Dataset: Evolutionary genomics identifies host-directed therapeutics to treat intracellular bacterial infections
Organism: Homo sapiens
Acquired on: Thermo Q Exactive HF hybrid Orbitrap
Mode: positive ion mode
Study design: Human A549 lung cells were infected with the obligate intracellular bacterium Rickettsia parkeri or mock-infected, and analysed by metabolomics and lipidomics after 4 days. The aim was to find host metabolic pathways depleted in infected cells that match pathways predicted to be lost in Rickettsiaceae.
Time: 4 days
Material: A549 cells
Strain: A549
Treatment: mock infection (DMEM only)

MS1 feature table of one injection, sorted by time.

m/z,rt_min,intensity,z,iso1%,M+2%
806.6060,7.09,1.2e6,1,64,-
538.5389,7.09,1.1e6,-,-,-
837.6821,7.09,4.3e6,1,52,-
664.4579,7.09,2.1e6,-,-,-
659.5016,7.10,3.8e6,1,47,-
1264.0623,7.10,2.4e6,-,-,-
1196.0388,7.10,1.5e6,1,77,41
1496.9561,7.10,1.4e6,1,83,34
1222.0532,7.10,7.9e5,1,97,-
579.5351,7.11,5.7e6,1,40,9
596.5614,7.11,3.8e6,1,36,10
553.5193,7.11,2.9e6,-,-,-
621.5447,7.11,2.2e6,-,-,-
601.5167,7.11,2.0e6,1,46,-
311.2579,7.11,2.0e6,-,-,-
825.6564,7.11,1.8e6,-,-,-
561.5246,7.11,1.7e6,1,46,-
722.6663,7.11,1.3e6,1,61,-
644.5602,7.11,9.2e5,-,-,-
570.5458,7.11,8.9e5,1,42,-
1513.9834,7.12,8.5e5,-,-,-
1265.0675,7.12,2.0e6,1,52,-
832.6637,7.13,6.7e6,1,58,19
354.2849,7.13,3.3e6,-,-,-
792.6674,7.13,2.8e6,1,68,20
602.5873,7.13,2.1e6,1,45,-
634.6136,7.13,1.4e6,1,51,-
630.6155,7.13,1.1e6,1,51,-
620.5979,7.14,6.8e6,1,42,14
594.5823,7.14,4.6e6,1,42,11
576.5714,7.14,1.8e6,1,49,-
725.3969,7.15,9.7e5,-,-,-
806.6483,7.17,3.3e6,1,43,-
766.6552,7.17,1.9e6,1,36,-
652.6724,7.17,1.5e6,-,-,-
616.5646,7.17,9.7e5,1,38,-
740.6193,7.17,9.3e5,1,43,34
804.5885,7.17,8.5e5,1,52,-
604.6023,7.17,9.6e5,1,48,-
758.5697,7.17,8.9e5,-,-,-
